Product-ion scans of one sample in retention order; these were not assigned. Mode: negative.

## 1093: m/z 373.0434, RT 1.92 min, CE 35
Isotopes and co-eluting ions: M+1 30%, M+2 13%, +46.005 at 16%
[373.043:25.7]  [358.991:19.5]  [357.012:100.0]  [341.044:6.5]  [305.214:40.5]  [282.993:10.2]  [281.295:5.0]  [225.024:7.4]  [225.006:38.5]  [223.028:9.6]  [208.975:13.4]  [125.055:4.3]  [91.022:6.7]  [79.957:7.0].

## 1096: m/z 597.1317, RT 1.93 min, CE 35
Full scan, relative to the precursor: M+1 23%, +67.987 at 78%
[536.878:3.1]  [393.170:33.8]  [362.656:3.1]  [357.011:7.1]  [325.182:100.0]  [298.247:3.6]  [282.994:8.4]  [253.107:3.3]  [241.728:3.0]  [193.097:2.9].

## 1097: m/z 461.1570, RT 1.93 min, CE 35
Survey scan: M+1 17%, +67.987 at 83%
[393.170:13.0]  [325.183:100.0]  [183.011:2.3].

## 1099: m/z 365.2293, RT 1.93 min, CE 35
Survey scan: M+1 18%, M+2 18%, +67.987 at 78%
[365.229:40.3]  [319.225:10.0]  [297.242:100.0]  [122.077:6.6].

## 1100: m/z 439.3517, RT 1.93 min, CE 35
[430.106:48.7]  [395.292:100.0]  [390.457:49.0]  [382.212:76.5]  [375.042:49.0]  [345.275:47.5]  [293.325:46.5]  [208.877:43.7]  [181.174:54.5]  [154.861:41.0]  [81.948:43.4]  [75.888:44.6].

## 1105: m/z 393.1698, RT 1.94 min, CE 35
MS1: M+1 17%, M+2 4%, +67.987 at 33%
[325.183:100.0]  [183.011:5.4].

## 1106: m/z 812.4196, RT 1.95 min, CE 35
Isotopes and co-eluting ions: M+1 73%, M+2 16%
[682.340:16.5]  [207.120:16.2]  [158.974:100.0]  [124.952:14.1]  [115.920:42.8]  [113.876:10.3]  [107.125:13.5]  [100.936:11.4]  [100.933:69.7]  [97.015:9.5].

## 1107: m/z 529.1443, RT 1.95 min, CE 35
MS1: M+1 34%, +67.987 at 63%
[393.170:19.2]  [367.879:3.1]  [325.183:100.0]  [264.293:3.1]  [204.240:2.5]  [158.975:7.2]  [137.044:2.9]  [107.102:2.6]  [100.933:5.7]  [96.959:3.4].

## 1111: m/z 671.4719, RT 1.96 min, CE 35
[581.384:61.6]  [566.434:4.6]  [512.421:3.3]  [397.318:3.7]  [339.198:100.0]  [325.182:9.9]  [292.700:3.4]  [273.939:3.6]  [199.008:3.4]  [158.975:4.2]  [134.071:3.8].

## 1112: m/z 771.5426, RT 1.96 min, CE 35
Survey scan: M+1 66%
[549.042:9.3]  [358.308:8.0]  [339.197:10.9]  [325.183:100.0]  [305.214:57.6]  [195.117:7.5]  [183.114:7.3]  [178.151:6.7]  [137.910:7.9]  [121.115:5.4]  [100.933:4.7]  [94.904:5.0].

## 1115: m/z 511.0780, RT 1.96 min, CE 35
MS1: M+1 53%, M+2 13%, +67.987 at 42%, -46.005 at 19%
[492.979:6.3]  [465.169:14.7]  [375.023:7.0]  [373.044:22.5]  [357.012:24.0]  [356.166:3.8]  [333.072:23.9]  [326.186:10.2]  [325.183:9.3]  [315.062:6.2]  [299.025:9.8]  [284.973:4.4]  [282.993:6.5]  [280.192:4.0]  [243.017:7.8]  [239.059:5.0]  [225.007:100.0]  [223.027:19.8]  [208.975:8.7]  [165.040:3.4]  [150.989:3.9]  [102.956:5.1].

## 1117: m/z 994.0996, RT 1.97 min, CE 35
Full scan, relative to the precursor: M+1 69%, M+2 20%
[994.099:100.0]  [965.225:2.3]  [947.097:3.8]  [736.098:2.4]  [594.099:2.4]  [526.017:2.1]  [354.244:2.4]  [340.201:3.8]  [339.198:7.4]  [260.778:2.1]  [228.116:1.9]  [115.925:1.4].

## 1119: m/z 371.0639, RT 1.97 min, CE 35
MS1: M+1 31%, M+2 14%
[358.992:15.1]  [357.012:100.0]  [305.214:96.9]  [296.336:5.9]  [282.993:8.3]  [243.017:6.8]  [225.024:16.5]  [225.006:43.1]  [224.027:6.5]  [223.028:7.4]  [208.975:9.7]  [150.988:5.8]  [89.929:5.5]  [79.957:11.1]  [67.053:5.3].

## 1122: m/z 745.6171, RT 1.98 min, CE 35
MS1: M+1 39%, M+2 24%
[724.298:2.1]  [344.293:2.2]  [339.197:4.1]  [306.692:2.1]  [299.257:100.0]  [297.241:4.0].

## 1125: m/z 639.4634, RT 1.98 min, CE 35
[367.245:4.7]  [340.202:3.8]  [339.198:100.0]  [325.183:5.6]  [306.216:3.1]  [305.214:4.5]  [299.258:6.3]  [249.112:5.6]  [183.011:3.4]  [112.985:7.5].

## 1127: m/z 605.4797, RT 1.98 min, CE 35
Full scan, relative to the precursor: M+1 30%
[404.366:2.0]  [306.217:4.0]  [305.214:100.0]  [291.199:3.1]  [158.975:6.0]  [100.933:5.7]  [79.957:5.9].

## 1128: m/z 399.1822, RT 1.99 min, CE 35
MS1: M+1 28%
[399.183:100.0]  [381.172:26.7]  [339.199:11.4]  [279.338:6.6]  [210.081:6.1]  [151.182:6.4]  [116.928:40.5]  [100.933:15.4]  [99.925:7.9]  [85.015:6.0].

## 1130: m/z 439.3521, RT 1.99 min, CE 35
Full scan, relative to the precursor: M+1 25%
[395.294:100.0]  [367.188:31.4]  [338.222:47.1]  [293.055:36.3]  [215.987:27.1]  [201.875:29.5]  [166.124:25.5]  [80.906:24.3]  [75.000:25.6].

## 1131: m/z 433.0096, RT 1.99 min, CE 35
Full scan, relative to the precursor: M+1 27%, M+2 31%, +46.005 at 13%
[433.010:26.0]  [390.068:17.1]  [365.229:64.8]  [307.288:16.5]  [297.242:83.3]  [284.973:100.0]  [170.798:16.0]  [158.827:16.9]  [157.839:15.6]  [112.985:20.6].

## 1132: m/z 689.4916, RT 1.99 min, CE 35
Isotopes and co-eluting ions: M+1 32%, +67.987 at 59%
[653.442:3.8]  [621.505:33.2]  [609.414:50.3]  [608.410:5.1]  [607.380:3.3]  [530.808:2.3]  [367.245:48.2]  [339.199:2.6]  [322.763:2.2]  [321.240:3.8]  [319.223:3.0]  [299.257:100.0]  [299.237:2.2]  [299.024:2.2]  [294.874:2.0]  [282.994:6.7]  [223.027:2.5].

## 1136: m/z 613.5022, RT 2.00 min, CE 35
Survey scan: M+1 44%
[419.404:7.5]  [360.993:7.7]  [326.219:6.6]  [313.237:54.1]  [299.258:63.1]  [295.226:100.0]  [291.198:34.4]  [257.967:7.8]  [223.027:10.4]  [182.187:7.2]  [167.083:8.1]  [103.040:7.2]  [80.108:7.6].

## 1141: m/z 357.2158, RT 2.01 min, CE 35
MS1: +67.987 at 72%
[357.216:100.0]  [316.375:14.1]  [299.275:14.0]  [299.258:79.1]  [273.802:11.9]  [251.958:13.9]  [235.893:14.0]  [228.996:12.5]  [151.936:13.3]  [74.893:11.8]  [68.077:12.8].

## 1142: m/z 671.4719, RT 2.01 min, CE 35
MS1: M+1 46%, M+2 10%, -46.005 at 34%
[648.835:2.4]  [581.383:6.8]  [523.572:2.2]  [404.482:2.0]  [348.995:2.0]  [339.198:100.0]  [339.174:3.8]  [297.243:3.7]  [183.012:2.6]  [135.872:2.1].

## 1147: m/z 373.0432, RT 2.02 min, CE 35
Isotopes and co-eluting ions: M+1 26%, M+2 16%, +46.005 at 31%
[373.044:18.1]  [366.831:7.5]  [358.991:14.7]  [357.012:87.1]  [305.214:100.0]  [295.226:9.8]  [282.994:8.8]  [225.006:38.9]  [208.975:16.7]  [110.966:6.1]  [109.909:6.4]  [92.947:6.6]  [91.022:10.8]  [63.998:6.8]  [62.022:6.6].

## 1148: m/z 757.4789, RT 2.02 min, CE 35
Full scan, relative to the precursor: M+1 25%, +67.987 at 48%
[622.509:28.7]  [457.153:19.1]  [368.248:59.7]  [367.245:54.9]  [313.310:15.1]  [300.261:78.5]  [299.257:100.0]  [277.974:15.8]  [275.954:14.6]  [229.036:16.6]  [218.917:13.6]  [213.253:13.9]  [197.845:16.6]  [187.059:13.1]  [185.896:20.0]  [181.214:12.5]  [112.004:9.8].

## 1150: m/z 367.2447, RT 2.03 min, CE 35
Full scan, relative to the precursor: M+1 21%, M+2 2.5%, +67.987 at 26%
[367.245:28.6]  [321.240:3.0]  [319.224:2.7]  [299.258:100.0].

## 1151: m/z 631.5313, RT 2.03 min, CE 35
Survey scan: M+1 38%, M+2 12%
[299.258:100.0].

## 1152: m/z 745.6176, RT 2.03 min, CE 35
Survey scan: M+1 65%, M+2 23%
[299.257:100.0].

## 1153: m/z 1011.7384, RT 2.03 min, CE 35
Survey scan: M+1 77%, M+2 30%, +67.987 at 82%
[699.401:9.0]  [621.504:61.9]  [589.685:10.4]  [457.695:8.0]  [367.245:28.3]  [319.227:10.5]  [299.257:100.0]  [152.100:8.0]  [116.837:5.7]  [104.931:4.6].

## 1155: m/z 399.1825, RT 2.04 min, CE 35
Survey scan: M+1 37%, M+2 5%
[399.182:100.0]  [395.151:5.3]  [390.978:3.3]  [381.172:34.2]  [339.199:4.7]  [337.183:3.9]  [317.156:3.2]  [282.056:4.3]  [116.928:49.9]  [115.920:8.1]  [100.933:14.9]  [99.925:8.4].

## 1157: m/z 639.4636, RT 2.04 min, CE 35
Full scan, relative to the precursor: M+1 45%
[367.245:3.3]  [339.198:100.0]  [305.214:2.6]  [299.258:6.2]  [183.011:3.7]  [112.985:4.3].

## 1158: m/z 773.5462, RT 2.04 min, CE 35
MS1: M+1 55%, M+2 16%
[473.280:100.0]  [299.257:2.7].

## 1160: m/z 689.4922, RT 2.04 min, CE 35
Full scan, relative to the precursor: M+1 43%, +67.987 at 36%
[689.489:2.1]  [621.505:31.3]  [609.414:6.9]  [367.244:55.4]  [321.238:2.8]  [319.224:4.2]  [299.257:100.0].

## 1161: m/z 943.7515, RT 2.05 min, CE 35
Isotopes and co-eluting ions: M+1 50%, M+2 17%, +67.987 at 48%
[943.760:5.1]  [797.199:4.6]  [633.833:4.1]  [621.505:85.8]  [496.479:3.6]  [467.395:4.8]  [463.285:4.7]  [390.423:3.5]  [321.239:5.3]  [319.224:4.9]  [299.257:100.0]  [121.865:2.5]  [119.010:2.5]  [108.987:2.3]  [107.051:2.6].

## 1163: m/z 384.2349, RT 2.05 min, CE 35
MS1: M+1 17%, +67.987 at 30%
[384.235:100.0]  [300.261:96.9]  [299.257:21.2]  [234.821:15.3]  [135.825:17.0]  [128.971:14.2]  [84.009:59.7]  [82.064:15.3]  [74.950:17.0].

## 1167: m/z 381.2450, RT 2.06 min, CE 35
[381.246:100.0]  [348.672:3.2]  [297.243:4.0]  [267.103:3.6]  [253.090:7.1]  [130.956:3.0]  [114.883:2.9]  [106.139:3.2]  [96.959:21.7]  [72.955:2.8].

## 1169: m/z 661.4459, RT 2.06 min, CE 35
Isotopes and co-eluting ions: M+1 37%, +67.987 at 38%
[661.446:17.0]  [615.522:5.8]  [615.393:7.9]  [614.085:4.4]  [581.383:9.4]  [483.297:6.2]  [355.027:4.5]  [339.220:7.2]  [339.198:100.0]  [312.202:4.2]  [300.261:4.8]  [299.258:12.5]  [271.227:7.4]  [245.199:3.6]  [223.027:5.4]  [183.012:4.8].

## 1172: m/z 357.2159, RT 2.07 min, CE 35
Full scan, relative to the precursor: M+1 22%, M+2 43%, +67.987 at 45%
[357.216:100.0]  [320.764:3.9]  [303.699:4.0]  [299.258:53.8]  [88.011:3.6].

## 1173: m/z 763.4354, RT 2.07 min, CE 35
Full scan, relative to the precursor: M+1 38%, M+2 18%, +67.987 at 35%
[763.436:100.0]  [717.569:27.8]  [627.519:42.6]  [596.408:8.0]  [463.170:33.7]  [461.154:16.7]  [441.188:53.6]  [420.935:8.1]  [370.348:8.4]  [319.224:22.9]  [305.214:9.5]  [299.257:59.6]  [269.926:7.7]  [223.027:12.4]  [161.889:6.8]  [155.012:6.5]  [124.998:6.3]  [101.980:5.0]  [86.090:3.6].

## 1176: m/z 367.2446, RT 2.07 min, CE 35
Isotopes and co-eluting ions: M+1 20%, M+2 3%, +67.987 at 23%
[367.245:31.4]  [321.240:3.6]  [319.224:2.8]  [299.258:100.0].

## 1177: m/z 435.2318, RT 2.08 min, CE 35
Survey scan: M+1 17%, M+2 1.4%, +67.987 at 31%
[367.245:78.1]  [321.239:4.3]  [319.224:4.9]  [299.258:100.0]  [299.025:9.0]  [282.994:3.0]  [112.985:34.0].

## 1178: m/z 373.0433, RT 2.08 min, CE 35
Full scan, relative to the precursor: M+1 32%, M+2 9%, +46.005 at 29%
[373.044:33.2]  [357.012:86.9]  [347.849:12.4]  [305.214:100.0]  [282.993:17.5]  [236.156:11.0]  [225.006:47.9]  [184.816:11.5]  [166.944:10.1]  [163.831:11.2]  [126.040:12.4]  [110.934:11.2]  [100.966:11.5]  [98.885:10.4]  [91.021:25.5]  [79.957:14.7]  [75.904:10.8].

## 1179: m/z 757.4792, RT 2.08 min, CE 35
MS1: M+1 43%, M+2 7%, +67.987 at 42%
[695.578:12.2]  [665.344:10.4]  [622.508:33.0]  [470.947:10.9]  [368.248:60.4]  [367.245:79.4]  [340.750:11.9]  [323.969:9.9]  [300.261:100.0]  [299.257:99.5]  [271.082:10.5]  [223.008:10.7]  [140.973:7.7]  [112.985:11.6]  [112.038:6.2].

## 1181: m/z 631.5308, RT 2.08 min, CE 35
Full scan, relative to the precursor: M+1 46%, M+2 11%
[299.258:100.0].

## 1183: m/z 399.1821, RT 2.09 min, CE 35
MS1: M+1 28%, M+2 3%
[399.182:100.0]  [395.151:5.4]  [381.172:25.9]  [363.734:1.7]  [363.162:3.7]  [351.159:2.3]  [337.183:3.1]  [335.167:2.7]  [282.055:3.8]  [272.140:1.6]  [271.024:1.7]  [266.335:2.0]  [251.036:1.9]  [223.946:2.0]  [151.865:1.8]  [145.953:1.7]  [116.928:40.4]  [115.920:8.3]  [107.110:1.7]  [100.933:11.5]  [99.925:7.1]  [84.938:3.1].

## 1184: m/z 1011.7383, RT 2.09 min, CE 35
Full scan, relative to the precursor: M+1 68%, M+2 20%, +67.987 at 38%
[823.942:5.2]  [781.972:4.8]  [689.491:6.2]  [654.641:5.0]  [621.505:53.4]  [367.245:35.1]  [321.239:6.2]  [319.224:6.5]  [309.353:5.1]  [299.257:100.0]  [238.245:4.2]  [222.950:4.0]  [168.207:3.9]  [165.130:3.1]  [150.135:3.5]  [107.121:2.7].

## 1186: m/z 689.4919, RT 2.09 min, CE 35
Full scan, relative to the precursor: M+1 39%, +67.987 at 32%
[621.504:35.8]  [609.412:2.0]  [367.244:63.1]  [321.239:4.5]  [319.224:5.0]  [299.257:100.0].

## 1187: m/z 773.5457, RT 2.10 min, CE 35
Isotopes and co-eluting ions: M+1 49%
[473.280:100.0].

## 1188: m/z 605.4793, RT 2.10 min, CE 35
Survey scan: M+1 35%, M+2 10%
[433.312:2.2]  [401.908:2.0]  [308.272:2.1]  [305.214:100.0]  [115.920:2.4]  [79.957:3.1].

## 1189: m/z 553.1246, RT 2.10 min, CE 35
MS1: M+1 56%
[439.044:5.8]  [373.043:6.0]  [341.072:8.7]  [284.973:16.6]  [282.994:8.8]  [267.053:8.3]  [243.017:6.6]  [239.059:7.4]  [237.180:5.3]  [225.006:100.0]  [223.027:27.3]  [211.045:6.5]  [165.111:5.5]  [163.796:5.5]  [150.988:5.8]  [149.009:7.0]  [125.055:4.9]  [94.993:4.7]  [87.099:4.9].

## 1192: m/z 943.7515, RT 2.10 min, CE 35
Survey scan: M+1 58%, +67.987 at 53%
[943.749:3.6]  [756.648:2.2]  [621.564:2.3]  [621.504:98.2]  [610.440:2.3]  [478.561:2.1]  [321.239:7.4]  [319.223:4.8]  [299.257:100.0].

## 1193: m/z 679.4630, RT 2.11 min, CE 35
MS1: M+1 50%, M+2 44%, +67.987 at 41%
[357.216:100.0]  [308.905:4.3]  [299.258:38.9]  [251.060:4.0]  [165.870:4.2].

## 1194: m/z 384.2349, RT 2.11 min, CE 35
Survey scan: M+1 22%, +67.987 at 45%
[384.235:100.0]  [363.194:14.7]  [346.875:15.4]  [341.803:16.3]  [318.913:13.4]  [300.261:84.7]  [299.258:16.0]  [188.880:16.3]  [107.928:14.3]  [104.909:13.8]  [84.966:12.4]  [84.008:64.9]  [71.889:13.7].

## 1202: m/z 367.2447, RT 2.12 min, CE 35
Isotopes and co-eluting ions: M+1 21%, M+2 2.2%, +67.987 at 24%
[367.245:30.7]  [321.240:2.9]  [319.224:3.1]  [299.258:100.0].

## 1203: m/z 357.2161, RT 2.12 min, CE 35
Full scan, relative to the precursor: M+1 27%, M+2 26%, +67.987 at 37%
[357.216:100.0]  [299.258:64.1]  [262.953:5.6]  [210.039:5.2]  [141.968:5.6]  [130.037:5.4]  [97.107:5.2]  [80.869:5.4].

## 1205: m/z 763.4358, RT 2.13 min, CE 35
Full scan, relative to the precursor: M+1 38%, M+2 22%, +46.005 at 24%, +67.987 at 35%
[763.436:100.0]  [717.572:32.3]  [627.519:56.8]  [563.549:11.5]  [533.740:10.2]  [481.936:10.6]  [463.170:34.4]  [461.155:35.8]  [441.188:56.2]  [405.899:9.5]  [342.924:9.7]  [319.224:28.2]  [299.258:60.1]  [223.027:19.4]  [186.178:9.4]  [96.959:7.5].

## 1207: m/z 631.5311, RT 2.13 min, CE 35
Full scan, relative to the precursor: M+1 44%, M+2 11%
[299.258:100.0].

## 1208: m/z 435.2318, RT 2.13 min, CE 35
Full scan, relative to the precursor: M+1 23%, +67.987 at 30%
[367.245:76.2]  [321.240:4.4]  [319.224:6.5]  [299.258:100.0]  [299.025:4.9]  [282.993:2.4]  [167.037:2.8]  [165.040:3.3]  [112.985:32.6].

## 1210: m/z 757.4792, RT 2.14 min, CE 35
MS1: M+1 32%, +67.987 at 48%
[753.627:12.3]  [738.418:16.5]  [622.507:63.4]  [493.570:13.0]  [476.573:13.5]  [368.248:42.1]  [367.244:59.1]  [357.927:11.4]  [300.261:79.6]  [299.258:100.0]  [198.114:10.4]  [162.961:9.9]  [154.058:8.8]  [151.027:9.3]  [105.922:6.5]  [95.020:6.5]  [94.062:5.7]  [91.964:5.4].

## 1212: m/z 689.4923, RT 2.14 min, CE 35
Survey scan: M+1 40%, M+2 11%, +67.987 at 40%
[621.504:30.0]  [367.244:52.3]  [321.239:4.4]  [319.224:3.1]  [299.257:100.0].

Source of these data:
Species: Homo sapiens
Acquired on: Obitrap ID-X Tribrid
Study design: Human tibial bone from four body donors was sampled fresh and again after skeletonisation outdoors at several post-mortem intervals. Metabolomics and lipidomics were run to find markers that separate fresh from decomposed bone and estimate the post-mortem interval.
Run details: method: HILIC, negative ESI, metabolomics; time: 790 days post-mortem; clinical group: deceased body donor; material: tibial bone; decomposition stage: Skeletonised
Study: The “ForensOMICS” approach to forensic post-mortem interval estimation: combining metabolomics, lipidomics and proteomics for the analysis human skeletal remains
